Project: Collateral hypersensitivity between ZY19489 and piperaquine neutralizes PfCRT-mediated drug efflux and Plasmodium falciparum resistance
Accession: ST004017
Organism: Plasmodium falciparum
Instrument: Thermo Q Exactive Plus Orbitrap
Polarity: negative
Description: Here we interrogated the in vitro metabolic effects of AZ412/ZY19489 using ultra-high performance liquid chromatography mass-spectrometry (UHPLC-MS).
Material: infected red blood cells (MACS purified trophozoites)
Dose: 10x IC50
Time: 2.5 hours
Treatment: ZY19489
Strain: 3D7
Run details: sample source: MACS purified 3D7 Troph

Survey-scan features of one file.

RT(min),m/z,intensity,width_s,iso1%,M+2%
0.21,157.127,6.9e4,3,-,-
0.31,219.144,8.4e4,16,-,-
0.33,87.044,8.4e4,3,-,-
0.42,239.129,8.6e4,10,-,-
0.55,219.144,9.0e4,32,-,-
0.63,239.129,8.5e4,8,15,-
0.77,300.128,6.9e4,23,-,-
0.86,155.072,6.2e5,62,-,-
0.86,201.026,3.2e5,5,8,14
0.86,187.010,8.3e4,5,-,-
0.93,127.002,5.3e5,24,-,-
0.93,141.034,7.5e4,5,-,-
0.93,283.029,6.5e4,13,-,-
0.97,209.005,3.8e5,22,7,-
0.98,225.114,6.4e4,10,-,-
1.00,309.212,6.5e4,75,-,-
1.03,306.982,9.9e4,20,-,-
1.06,141.062,6.2e4,15,-,-
1.08,141.008,6.0e4,6,-,-
1.08,141.006,5.6e4,11,-,-
1.09,157.994,6.1e4,18,-,-
1.12,251.052,1.1e5,19,-,-
1.14,169.049,3.4e5,21,9,-
1.14,455.015,1.5e5,18,18,-
1.14,537.018,1.3e5,17,16,-
1.14,388.986,1.2e5,18,-,-
1.14,619.022,8.3e4,15,-,-
1.14,210.000,6.4e4,11,-,-
1.14,145.098,6.4e4,11,-,-
1.15,649.011,4.4e5,8,21,6
1.15,715.041,3.6e5,8,25,7
1.15,731.014,3.4e5,8,22,7
1.15,373.011,3.1e5,19,10,-
1.15,797.044,1.8e5,7,20,-
1.15,582.982,1.7e5,9,-,-
1.15,418.975,1.7e5,11,-,-
1.15,664.985,1.7e5,9,23,10
1.15,500.978,1.7e5,10,16,-
1.15,746.989,1.3e5,8,18,-
1.15,158.989,1.1e5,18,-,-
1.15,552.992,9.5e4,14,-,-
1.15,470.989,8.9e4,15,-,-
1.15,634.995,7.9e4,12,-,-
1.15,701.025,6.8e4,11,-,-
1.15,716.999,6.1e4,12,-,-
1.16,238.994,5.6e5,15,8,8
1.16,291.008,4.5e5,20,10,-
1.16,127.997,1.9e5,8,-,-
1.16,336.972,1.3e5,11,-,-
1.16,333.055,7.9e4,17,-,-
1.16,225.114,6.2e4,4,-,-
1.18,250.167,5.4e5,5,10,-
1.18,255.108,1.5e5,5,-,-
1.18,236.066,7.4e4,5,-,-
1.19,184.059,9.3e4,5,-,-
1.19,337.112,7.9e4,5,-,-
1.20,173.105,2.7e5,6,-,-
1.20,154.063,1.3e5,6,-,-
1.23,299.007,1.0e5,7,-,-
1.24,142.975,5.7e4,25,-,-
1.26,217.003,3.4e5,7,6,-
1.27,155.002,1.4e5,9,-,-
1.28,186.039,1.2e5,3,-,-
1.28,156.028,8.2e4,4,-,-
1.29,213.050,2.0e5,3,-,-
1.29,227.065,1.9e5,3,-,-
1.29,113.036,7.0e4,5,-,-
1.30,104.036,1.7e5,4,-,-
1.30,305.080,7.0e4,3,-,-
1.31,319.095,5.7e5,4,10,-
1.31,308.209,4.2e5,346,-,-
1.31,405.144,1.3e5,3,-,-
1.31,391.128,7.6e4,2,-,-
1.32,497.173,4.2e5,5,15,10
1.32,369.146,1.7e5,4,-,-
1.32,335.069,6.7e4,4,-,-
1.33,248.187,1.3e5,86,-,-
1.33,735.273,1.1e5,5,22,-
1.33,146.065,1.0e5,8,-,-
1.33,239.129,9.5e4,40,-,-
1.33,219.144,8.6e4,38,-,-
1.33,88.040,6.1e4,17,-,-
1.34,238.092,2.5e5,7,-,-
1.34,238.089,2.4e5,6,-,-
1.34,340.199,1.0e5,61,-,-
1.35,713.291,2.6e5,6,27,11
1.36,130.051,1.8e5,7,-,-
1.37,118.051,1.6e5,8,-,-
1.37,237.054,9.0e4,6,-,-
1.38,89.024,4.0e5,5,-,-
1.38,325.126,1.7e5,7,-,-
1.38,237.065,6.6e4,4,-,-
1.40,113.025,2.8e5,8,8,-
1.40,143.035,2.4e5,8,-,-
1.40,119.035,2.3e5,8,-,-
1.40,327.142,1.5e5,6,14,-
1.40,131.035,1.1e5,10,-,-
1.40,149.046,6.4e4,8,-,-
1.41,161.046,3.8e5,10,8,-
1.41,227.078,1.9e5,10,-,-
1.41,101.025,1.8e5,11,-,-
1.41,217.049,1.3e5,10,-,-
1.41,359.120,9.4e4,7,-,-
1.41,422.144,6.4e4,12,-,-
1.41,361.136,5.9e4,5,-,-
1.42,371.137,5.1e5,7,14,-
1.42,378.112,1.5e5,14,14,-
1.42,322.092,7.1e4,12,-,-
1.43,225.062,2.1e5,11,-,-
1.43,658.258,1.1e5,10,-,-
1.43,244.068,7.6e4,9,-,-
1.44,370.141,1.4e5,7,-,-
1.46,369.122,1.0e5,8,-,-
1.47,294.120,7.6e4,5,-,-
1.47,281.105,7.2e4,5,-,-
1.48,151.061,2.3e5,6,-,-
1.50,373.166,5.8e4,4,-,-
1.51,163.061,5.0e5,4,5,-
1.51,223.083,4.0e5,5,10,-
1.51,401.161,7.6e4,4,-,-
1.52,420.159,2.6e5,14,12,-
1.52,209.067,8.2e4,5,-,-
1.52,320.076,8.1e4,14,-,-
1.52,100.934,6.4e4,8,-,-
1.53,219.143,6.1e4,2,-,-
1.53,165.077,5.7e4,8,-,-
1.54,225.099,9.8e4,6,-,-
1.54,156.991,8.4e4,15,-,-
1.54,130.944,7.9e4,10,-,-
1.57,149.047,7.9e4,16,-,-
1.59,127.002,9.7e4,67,-,-
1.62,217.003,5.4e5,124,7,-
1.63,228.065,4.6e5,12,6,-
1.63,239.129,1.0e5,13,22,-
1.63,222.015,1.0e5,14,-,-
1.63,149.047,9.9e4,319,-,-
1.63,324.084,9.8e4,12,-,-
1.63,425.147,9.6e4,9,-,-
1.63,225.114,8.0e4,201,-,-
1.63,299.138,5.7e4,13,-,-
1.64,323.079,2.2e5,11,-,-
1.65,143.108,6.0e5,228,-,-
1.66,281.031,5.9e4,13,-,-
1.74,219.144,7.6e4,12,-,-
1.92,239.129,9.7e4,9,-,-
2.05,219.144,7.0e4,15,-,-
2.12,148.044,4.5e5,13,-,-
2.12,239.129,9.7e4,6,-,-
2.21,239.129,9.7e4,4,-,-
2.32,239.129,9.8e4,4,-,-
2.35,202.988,1.4e5,121,-,-
2.41,219.144,6.3e4,6,-,-
2.51,239.129,1.1e5,3,-,-
2.51,219.144,6.6e4,6,-,-
2.52,387.119,7.5e4,20,-,-
2.55,239.129,9.9e4,4,-,-
2.71,239.129,9.8e4,5,-,-
2.78,300.128,7.8e4,101,-,-
2.80,219.144,6.5e4,15,-,-
2.86,219.144,6.1e4,8,-,-
2.87,226.076,8.1e4,26,-,-
2.89,239.129,9.9e4,14,-,-
2.89,198.075,7.0e4,26,-,-
2.90,212.091,1.1e5,26,-,-
3.02,239.129,8.9e4,3,-,-
3.03,180.067,6.0e5,16,11,-
3.06,239.129,1.0e5,6,-,-
3.14,116.929,5.9e5,115,-,-
3.16,189.052,5.6e4,7,-,-
3.17,239.129,1.1e5,4,-,-
3.21,239.129,1.0e5,3,-,-
3.22,219.144,6.2e4,29,-,-
3.36,239.129,1.0e5,10,-,-
3.42,239.033,6.3e4,14,-,-
3.45,219.144,6.8e4,9,-,-
3.56,228.049,1.5e5,20,-,-
3.57,168.028,8.5e4,21,-,-
3.61,102.056,2.3e5,13,-,-
3.61,204.943,6.2e4,17,-,-
3.62,128.036,3.5e5,12,-,-
3.63,293.100,2.0e5,9,11,-
3.63,245.972,1.5e5,10,-,-
3.63,331.047,1.4e5,13,14,-
3.64,183.971,5.7e4,9,-,-
3.69,337.064,5.9e4,15,-,-
3.73,244.014,1.0e5,20,-,-
3.74,219.144,5.7e4,10,-,-
3.77,219.144,6.1e4,11,-,-
3.77,214.034,6.1e4,12,-,-
3.78,239.129,1.1e5,25,-,-
3.83,116.929,4.9e5,21,-,-
3.93,239.129,1.1e5,6,-,-
3.95,229.083,1.8e5,10,11,-
3.96,239.129,9.9e4,5,-,-
3.97,219.143,5.6e4,3,-,-
4.03,219.144,5.9e4,4,-,-
4.13,219.144,5.8e4,6,-,-
4.23,239.129,1.1e5,18,-,-
4.23,214.034,8.9e4,18,-,-
4.24,88.040,6.3e4,32,-,-
4.25,137.041,4.6e5,16,-,-
4.26,287.050,6.5e4,11,-,-
4.37,239.129,1.1e5,4,-,-
4.44,239.129,1.1e5,4,-,-
4.48,239.129,1.2e5,5,-,-
4.54,219.144,6.0e4,8,-,-
4.57,219.144,6.5e4,14,-,-
4.63,239.129,1.1e5,8,-,-
4.68,239.129,1.2e5,18,-,-
4.68,225.114,7.8e4,19,-,-
4.85,219.144,6.0e4,24,-,-
5.03,225.114,7.2e4,17,-,-
5.18,225.114,7.0e4,5,18,-
5.23,143.108,5.9e5,129,-,-
5.28,225.114,6.8e4,5,-,-
5.33,300.128,7.1e4,115,-,-
5.39,225.114,8.1e4,10,-,-
5.48,241.012,6.1e4,16,-,-
5.57,225.114,8.1e4,8,-,-
5.59,219.144,6.3e4,31,-,-
5.74,155.108,3.8e5,384,-,-
5.74,239.129,1.3e5,76,-,-
5.84,219.144,6.0e4,13,-,-
5.95,219.144,5.8e4,77,-,-
6.29,239.129,1.1e5,72,-,-
6.29,225.114,5.9e4,10,-,-
6.37,225.114,5.6e4,19,-,-
6.56,246.075,7.7e4,8,15,-
6.63,225.114,5.7e4,6,-,-
6.68,547.122,1.0e5,8,21,-
6.72,267.074,7.5e4,6,-,-
6.75,425.082,3.5e5,7,12,7
6.75,158.939,8.4e4,113,-,-
6.76,232.976,8.5e4,55,-,-
6.77,179.056,7.5e4,9,-,-
6.77,225.114,5.7e4,21,-,-
6.84,134.048,2.3e5,50,-,-
6.84,135.030,1.9e5,5,-,-
6.85,105.020,5.7e4,5,-,-
7.06,149.047,7.2e4,11,-,-
7.07,247.094,4.0e5,8,11,-
7.10,206.086,6.4e4,6,-,-
7.13,383.115,1.3e5,6,15,-
7.14,202.988,1.7e5,176,6,-
7.14,245.044,1.1e5,7,-,-
7.14,291.989,1.0e5,38,-,-
7.15,127.002,8.5e4,65,-,-
7.16,249.979,1.7e5,73,-,-
7.19,105.017,9.4e4,28,-,-
7.19,223.021,6.3e4,32,-,-
7.20,155.002,5.0e5,76,-,-
7.20,234.976,7.9e4,43,-,-
7.21,204.943,6.3e4,39,-,-
7.22,264.161,5.9e4,6,-,-
7.25,211.002,1.8e5,6,6,-
7.25,164.957,8.3e4,4,-,-
7.25,281.125,6.6e4,6,-,-
7.27,174.947,5.8e5,7,-,-
7.27,216.929,5.0e5,5,-,-
7.27,159.939,1.6e5,19,-,-
7.27,292.916,1.1e5,4,-,-
7.27,149.047,8.7e4,14,-,-
7.27,161.936,6.7e4,33,-,-
7.27,198.918,5.9e4,7,-,-
7.29,314.906,4.2e5,19,-,-
7.29,269.924,6.7e4,10,-,-
7.29,308.979,5.7e4,5,-,-
7.30,139.981,2.1e5,4,-,-
7.30,194.941,1.2e5,10,-,-
7.30,330.871,8.0e4,19,-,-
7.31,412.883,5.2e5,14,-,-
7.31,130.944,3.2e5,21,-,-
7.31,100.934,3.0e5,14,-,-
7.31,159.966,2.0e5,3,-,-
7.31,117.929,9.1e4,295,-,-
7.31,397.891,6.5e4,11,-,-
7.31,594.842,5.9e4,8,-,-
7.32,98.974,2.4e5,10,-,-
7.32,526.825,6.9e4,13,-,-
7.33,398.887,2.2e5,10,-,-
7.33,194.951,1.8e5,8,11,-
7.33,608.838,1.2e5,10,-,-
7.33,156.991,1.2e5,11,-,-
7.33,122.966,8.8e4,13,-,-
7.34,496.864,3.7e5,10,-,-
7.34,510.860,2.3e5,12,-,-
7.34,624.803,8.4e4,11,-,-
7.35,586.856,5.3e5,7,-,-
7.35,684.833,1.5e5,7,-,-
7.35,197.895,1.2e5,10,-,-
7.35,158.926,1.1e5,8,-,-
7.35,300.910,5.8e4,12,-,-
7.35,706.815,5.7e4,9,-,-
7.35,178.941,9.9e4,9,-,-
7.36,220.943,1.3e5,15,-,-
7.36,495.868,9.1e4,10,-,-
7.36,132.947,5.9e4,10,-,-
7.38,292.917,1.3e5,7,-,-
7.40,159.966,2.4e5,8,-,-
7.41,194.927,7.3e4,3,-,-
7.45,231.135,1.7e5,5,11,-
7.45,428.848,6.7e4,16,-,-
7.47,216.929,4.4e5,15,-,-
7.49,292.916,1.1e5,9,-,-
7.50,232.119,1.6e5,15,10,-
7.50,204.124,9.2e4,15,-,-
7.52,174.947,4.9e5,15,-,-
7.52,454.977,1.8e5,6,7,-
7.54,178.973,5.0e5,12,-,-
7.54,254.959,1.8e5,11,-,-
7.54,304.231,1.2e5,8,18,-
7.54,378.982,7.2e4,5,-,-
7.55,155.002,4.4e5,16,-,-
7.55,115.921,9.8e4,48,-,-
7.56,164.957,1.0e5,13,-,-
7.56,202.988,8.5e4,8,-,-
7.57,150.056,1.3e5,13,-,-
7.57,193.036,1.1e5,8,-,-
7.57,149.047,9.4e4,15,-,-
7.57,172.135,8.1e4,5,-,-
7.57,304.116,6.9e4,5,-,-
7.58,151.023,1.9e5,10,-,-
7.58,174.114,6.3e4,14,-,-
7.58,179.015,5.8e4,8,-,-
7.59,152.019,4.7e5,10,-,-
7.59,289.214,2.2e5,6,12,-
7.59,310.203,1.4e5,4,18,-
7.60,155.012,1.9e5,9,-,-
7.60,154.015,1.4e5,9,-,-
7.60,121.012,6.8e4,10,-,-
7.60,108.012,6.6e4,8,-,-
7.60,182.989,6.2e4,23,-,-
7.61,109.009,1.2e5,8,-,-
7.61,345.277,1.1e5,7,22,-
7.61,150.024,1.0e5,9,-,-
7.61,135.027,9.6e4,9,-,-
7.61,107.013,7.2e4,8,-,-
7.61,129.015,6.5e4,7,-,-
7.61,111.004,6.2e4,10,-,-
7.62,429.059,1.7e5,7,12,-
7.62,101.005,7.9e4,10,-,-
7.63,119.035,1.6e5,6,-,-
7.63,151.020,1.4e5,9,-,-
7.64,283.265,3.4e5,88,-,-
7.64,149.047,1.3e5,18,-,-
7.64,177.041,1.3e5,3,-,-
7.64,116.072,1.1e5,79,-,-
7.64,219.088,1.1e5,17,-,-
7.64,175.098,5.9e4,16,-,-
7.65,134.048,3.2e5,16,-,-
7.65,127.002,2.1e5,6,-,-
7.65,176.038,2.0e5,9,-,-
7.65,175.042,1.8e5,8,-,-
7.65,281.249,1.7e5,120,20,-
7.65,223.021,1.2e5,7,-,-
7.65,105.017,1.1e5,13,-,-
7.65,105.020,9.4e4,20,-,-
7.65,112.986,9.4e4,15,-,-
7.65,101.025,8.5e4,18,-,-
7.65,173.027,7.9e4,9,-,-
7.65,197.023,7.4e4,9,-,-
7.65,196.026,6.8e4,9,-,-
7.65,133.032,5.7e4,10,-,-
7.67,272.090,1.3e5,6,-,-
7.68,190.053,6.0e4,8,-,-
7.70,284.268,7.0e4,62,-,-
7.70,159.011,6.7e4,10,-,-
7.71,177.041,1.7e5,6,-,-
7.71,116.973,1.1e5,4,-,-
7.71,140.994,5.7e4,3,-,-
7.72,154.929,2.1e5,10,-,-
7.72,156.926,6.4e4,16,-,-
7.73,135.895,9.1e4,13,-,-
7.74,132.947,4.3e5,13,-,-
7.74,136.892,2.8e5,13,-,-
7.74,387.011,1.1e5,6,-,-
7.74,346.993,8.1e4,6,-,-
7.74,216.093,6.8e4,17,-,-
7.75,201.802,1.2e5,13,-,-
7.75,236.800,8.8e4,11,-,-
7.75,234.799,6.3e4,7,-,-
7.75,230.801,6.3e4,10,-,-
7.75,233.800,5.9e4,11,-,-
7.75,228.804,5.9e4,11,-,-
7.76,134.944,1.7e5,13,-,-
7.76,229.012,1.7e5,6,-,-
7.76,234.803,1.0e5,8,-,-
7.76,231.803,6.0e4,11,-,-
7.77,232.802,6.2e4,10,-,-
7.79,274.153,5.6e4,15,-,-
7.81,92.928,2.3e5,15,-,-
7.81,94.925,1.8e5,14,-,-
7.81,272.156,9.0e4,15,-,-
7.82,364.165,9.2e4,11,13,44
7.82,255.099,8.8e4,11,-,-
7.83,146.033,1.0e5,11,-,-
7.83,420.228,7.3e4,11,16,47
7.85,204.092,2.2e5,11,10,-
7.85,260.155,1.2e5,7,13,-
7.85,117.020,7.8e4,9,-,-
